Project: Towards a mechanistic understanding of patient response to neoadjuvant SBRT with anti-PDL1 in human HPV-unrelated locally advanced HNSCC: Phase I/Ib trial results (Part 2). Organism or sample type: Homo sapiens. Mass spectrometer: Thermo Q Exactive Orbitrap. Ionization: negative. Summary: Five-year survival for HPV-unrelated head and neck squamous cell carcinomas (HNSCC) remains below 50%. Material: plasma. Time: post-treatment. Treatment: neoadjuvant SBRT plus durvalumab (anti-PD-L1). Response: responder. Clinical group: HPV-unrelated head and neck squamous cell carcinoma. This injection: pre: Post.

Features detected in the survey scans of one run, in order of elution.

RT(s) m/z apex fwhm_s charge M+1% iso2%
133 178.049 3.3e4 4 - - -
133 203.044 2.8e4 6 - - -
134 162.041 2.2e5 20 - - -
134 160.014 1.5e5 21 - - -
134 176.057 1.1e5 21 - - -
134 164.045 1.1e5 22 - - -
134 158.022 1.1e5 20 - - -
134 176.020 9.8e4 15 - - -
134 152.045 8.6e4 21 - - -
134 187.036 8.4e4 24 - - -
134 85.003 8.1e4 17 - - -
134 115.029 7.0e4 21 - - -
134 185.021 6.1e4 21 - - -
134 212.045 5.8e4 19 - - -
134 189.052 5.2e4 20 - - -
134 152.009 5.1e4 16 - - -
134 185.065 4.5e4 12 - - -
134 295.807 4.0e4 11 - - -
134 275.080 3.4e4 8 - - -
134 215.057 3.4e4 3 - - -
134 83.995 3.0e4 9 - - -
134 162.053 3.0e4 8 - - -
134 173.070 2.8e4 5 - - -
134 199.037 1.9e5 20 - - -
134 185.057 1.8e5 18 - - -
134 189.041 1.5e5 16 - - -
134 210.041 1.3e5 18 - - -
134 453.271 1.2e5 15 - - -
134 365.218 1.0e5 5 - - -
134 224.068 8.9e4 20 - - -
134 238.084 8.6e4 18 - - -
134 199.062 8.0e4 19 - - -
134 305.197 7.8e4 8 - - -
134 200.021 7.8e4 23 - - -
134 241.084 6.7e4 19 - - -
134 212.068 6.4e4 14 - - -
134 157.034 5.7e4 19 - - -
134 269.212 5.4e4 1 - - -
134 249.053 5.3e4 14 - - -
134 250.048 4.8e4 18 - - -
134 198.053 4.5e4 19 - - -
134 199.049 4.4e4 21 - - -
134 255.063 4.3e4 16 - - -
134 195.054 4.3e4 15 - - -
134 173.029 3.9e4 9 - - -
134 228.064 3.8e4 10 - - -
134 196.038 3.6e4 20 - - -
134 253.048 3.5e4 4 - - -
135 175.049 3.4e4 9 - - -
135 156.019 8.5e4 17 - - -
135 240.064 7.0e4 19 - - -
135 220.062 5.1e4 17 - - -
135 153.019 4.6e4 18 - - -
135 253.809 4.3e4 16 - - -
135 131.024 4.2e4 3 - - -
135 211.062 3.9e4 20 - - -
135 183.030 2.4e5 18 - - -
135 148.014 2.3e5 18 - - -
135 169.015 2.2e5 14 - - -
135 154.027 2.2e5 6 - - -
135 180.031 2.2e5 21 - - -
135 131.011 2.1e5 20 - - -
135 194.046 2.1e5 19 - - -
135 171.041 1.7e5 17 - - -
135 129.032 1.7e5 16 - - -
135 202.036 1.6e5 21 - - -
135 121.003 1.4e5 18 - - -
135 196.026 1.3e5 19 - - -
135 170.010 1.3e5 18 - - -
135 236.069 1.3e5 18 - - -
135 169.026 1.3e5 18 - - -
135 165.020 1.2e5 19 - - -
135 214.036 1.2e5 16 - - -
135 239.068 1.2e5 14 - - -
135 197.046 1.1e5 20 - - -
135 215.032 1.1e5 16 - - -
135 192.031 1.1e5 15 - - -
135 187.025 1.0e5 21 - - -
135 188.020 9.9e4 20 - - -
135 181.026 9.8e4 18 - - -
135 154.040 9.7e4 16 - - -
135 201.041 8.9e4 16 - - -
135 172.051 8.9e4 16 - - -
135 172.038 8.8e4 23 - - -
135 170.022 8.4e4 16 - - -
135 248.069 8.3e4 13 - - -
135 224.057 8.2e4 18 - - -
135 171.018 8.2e4 18 - - -
135 191.057 7.6e4 22 - - -
135 219.042 7.4e4 18 - - -
135 196.050 7.4e4 17 - - -
135 156.007 7.3e4 21 - - -
135 241.048 7.3e4 17 - - -
135 199.025 7.3e4 16 - - -
135 140.012 7.0e4 17 - - -
135 222.042 6.7e4 20 - - -
135 208.026 6.6e4 16 - - -
135 162.049 6.6e4 17 - - -
135 145.998 6.5e4 16 - - -
135 228.052 6.1e4 18 - - -
135 226.036 6.1e4 9 - - -
135 203.057 6.1e4 20 - - -
135 150.017 5.8e4 18 - - -
135 251.069 5.6e4 17 - - -
135 197.034 5.5e4 18 - - -
135 136.998 5.4e4 15 - - -
135 159.049 5.3e4 18 - - -
135 194.034 5.3e4 17 - - -
135 218.068 5.2e4 18 - - -
135 164.009 5.1e4 6 - - -
135 133.003 5.1e4 19 - - -
135 266.080 5.0e4 19 - - -
135 157.027 5.0e4 6 - - -
135 198.029 5.0e4 15 - - -
135 188.033 4.9e4 19 - - -
135 230.068 4.6e4 19 - - -
135 206.031 4.6e4 13 - - -
135 143.047 4.5e4 19 - - -
135 191.020 4.5e4 20 - - -
135 217.047 4.5e4 21 - - -
135 253.084 4.3e4 18 - - -
135 182.034 4.2e4 16 - - -
135 137.993 4.2e4 10 - - -
135 249.089 4.1e4 8 - - -
135 100.022 4.0e4 15 - - -
135 263.080 4.0e4 14 - - -
135 192.015 4.0e4 7 - - -
135 260.069 3.9e4 21 - - -
135 212.021 3.9e4 9 - - -
135 126.008 3.9e4 20 - - -
135 161.022 3.8e4 9 - - -
135 211.049 3.8e4 9 - - -
135 236.057 3.8e4 17 - - -
135 110.023 3.7e4 11 - - -
135 261.064 3.7e4 25 - - -
135 209.046 3.5e4 4 - - -
135 278.079 3.5e4 16 - - -
135 193.039 3.4e4 3 - - -
135 236.032 3.3e4 4 - - -
135 247.073 3.2e4 4 - - -
136 133.027 1.0e5 19 - - -
136 237.053 8.8e4 19 - - -
136 77.013 8.0e4 18 - - -
136 158.059 7.6e4 18 - - -
136 208.037 6.7e4 16 - - -
136 195.030 5.2e4 21 - - -
136 232.037 4.0e4 9 - - -
136 214.048 3.6e4 14 - - -
136 256.059 3.1e4 10 - - -
136 239.032 3.1e4 5 - - -
137 114.008 1.5e5 2 - - -
137 137.034 9.8e4 25 - - -
137 174.030 8.3e4 22 - - -
137 135.038 6.8e4 23 - - -
137 149.034 5.0e4 18 - - -
137 235.037 4.7e4 16 - - -
137 197.082 3.8e4 16 - - -
137 164.057 3.7e4 26 - - -
137 114.018 3.6e4 5 - - -
137 117.032 3.2e4 12 - - -
137 122.054 3.2e4 10 - - -
137 178.024 2.8e4 11 - - -
137 145.027 1.3e5 21 - - -
137 233.058 6.1e4 15 - - -
137 147.019 5.4e4 22 - - -
137 213.041 4.6e4 20 - - -
137 181.015 4.0e4 11 - - -
137 120.032 3.9e4 3 - - -
137 254.043 3.6e4 4 - - -
137 159.018 3.1e4 3 - - -
137 278.116 3.0e4 2 - - -
137 277.095 2.9e4 5 - - -
138 114.008 1.1e5 2 - - -
138 197.021 5.6e4 18 - - -
138 157.038 5.3e4 20 - - -
138 162.053 3.7e4 10 - - -
138 88.005 2.6e4 3 - - -
139 467.286 6.6e4 20 - - -
139 178.036 3.9e4 21 - - -
139 268.059 2.9e4 2 - - -
139 134.893 4.5e4 3 - - -
139 94.028 3.1e4 4 - - -
140 114.008 1.6e5 2 - - -
140 171.054 8.4e4 18 - - -
140 182.010 7.6e4 23 - - -
140 209.021 6.5e4 20 - - -
140 220.037 6.1e4 14 - - -
140 246.053 5.7e4 17 - - -
140 157.027 5.5e4 4 - - -
140 264.064 5.3e4 19 - - -
140 168.019 5.2e4 17 - - -
140 210.065 4.2e4 22 - - -
140 193.039 4.1e4 8 - - -
140 188.045 4.1e4 20 - - -
140 209.046 4.1e4 9 - - -
140 131.023 4.0e4 2 - - -
140 211.049 3.7e4 9 - - -
140 193.051 3.5e4 7 - - -
140 215.057 3.4e4 3 - - -
140 186.053 3.3e4 2 - - -
